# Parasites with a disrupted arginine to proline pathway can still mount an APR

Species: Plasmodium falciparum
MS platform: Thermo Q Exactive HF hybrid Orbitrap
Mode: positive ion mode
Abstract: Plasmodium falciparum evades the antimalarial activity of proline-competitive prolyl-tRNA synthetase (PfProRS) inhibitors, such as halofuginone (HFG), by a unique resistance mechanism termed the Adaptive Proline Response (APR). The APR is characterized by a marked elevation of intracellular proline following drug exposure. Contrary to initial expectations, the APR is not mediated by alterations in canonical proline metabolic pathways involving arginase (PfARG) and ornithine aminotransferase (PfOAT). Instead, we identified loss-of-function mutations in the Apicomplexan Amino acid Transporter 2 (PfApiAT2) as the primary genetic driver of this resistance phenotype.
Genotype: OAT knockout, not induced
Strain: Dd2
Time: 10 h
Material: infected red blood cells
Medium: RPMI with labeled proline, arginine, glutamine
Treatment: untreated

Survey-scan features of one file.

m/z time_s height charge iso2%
202.216 292 2.5e6 1 -
187.219 292 7.3e5 - -
100.076 293 2.3e6 - -
300.289 293 1.0e6 1 -
501.053 293 6.7e5 - -
442.059 293 4.6e5 - -
240.152 294 5.7e5 1 -
198.185 294 3.2e6 - -
100.076 294 2.3e6 - -
256.175 294 1.3e6 1 -
244.263 294 2.1e6 1 -
102.128 294 6.5e5 - -
146.980 294 4.3e5 - -
261.130 295 1.1e6 - -
187.144 295 9.7e5 - -
499.056 295 8.3e5 - -
284.331 295 3.5e5 - -
72.071 295 3.7e5 - -
74.096 296 5.1e5 - -
158.027 296 1.7e6 - -
144.982 296 1.0e6 - -
187.144 296 1.0e6 - -
168.065 296 3.7e5 - -
108.081 296 3.9e5 - -
187.225 297 2.5e6 - -
187.144 297 9.9e5 - -
182.190 297 5.1e5 - -
144.982 297 1.1e6 - -
179.040 298 6.3e5 - -
145.097 298 4.7e5 1 -
168.065 298 4.2e5 - -
102.128 298 7.2e5 - -
144.982 298 1.6e6 1 44
165.113 299 4.4e5 - -
158.096 299 3.8e5 - -
141.000 299 5.6e5 - -
74.096 299 4.3e5 - -
108.081 299 3.8e5 - -
158.096 300 5.1e5 1 -
187.225 300 1.2e6 - -
187.144 300 8.0e5 - -
143.118 301 6.3e5 - -
199.189 301 4.3e5 - -
158.027 301 1.3e6 - -
108.081 301 4.0e5 - -
102.128 301 7.6e5 1 -
158.027 302 1.5e6 - -
141.000 302 5.6e5 - -
122.097 302 4.7e5 - -
143.118 302 8.3e5 - -
177.043 303 6.5e5 - -
122.097 303 5.6e5 - -
165.113 304 8.9e5 - -
102.128 304 7.4e5 - -
138.049 304 7.1e5 - -
143.118 304 1.2e6 - -
216.085 304 8.1e5 - -
118.065 305 6.2e5 - -
158.027 305 1.7e6 - -
216.085 305 9.6e5 - -
444.056 307 1.1e6 - -
336.052 307 1.0e6 - -
165.113 307 9.7e5 - -
393.050 307 4.9e5 - -
118.065 307 5.4e5 - -
143.118 307 1.6e6 1 -
118.065 308 5.6e5 - -
196.170 308 1.7e6 - -
165.113 308 9.4e5 - -
122.097 308 7.0e5 - -
177.043 309 6.8e5 - -
179.040 309 6.7e5 - -
711.068 309 1.1e6 - -
285.046 309 6.2e5 - -
287.043 309 4.2e5 - -
283.049 309 3.8e5 - -
338.049 309 1.9e6 - -
100.076 309 1.8e6 - -
340.046 309 1.5e6 - -
713.065 309 1.3e6 - -
446.053 309 1.2e6 - -
715.063 309 1.0e6 - -
342.044 309 6.6e5 - -
717.060 309 5.8e5 - -
709.071 309 5.4e5 - -
196.170 310 1.8e6 - -
158.027 310 1.2e6 - -
448.050 311 7.4e5 - -
391.053 311 4.7e5 - -
165.113 311 1.0e6 1 -
692.521 311 5.7e5 1 12
623.502 312 3.4e5 - -
625.518 312 1.1e6 1 -
173.021 312 3.5e5 - -
261.037 312 4.1e5 - -
599.503 312 2.2e6 1 -
792.574 312 1.6e6 1 -
766.558 312 1.5e6 1 13
449.148 312 1.1e6 1 -
790.558 312 1.1e6 1 -
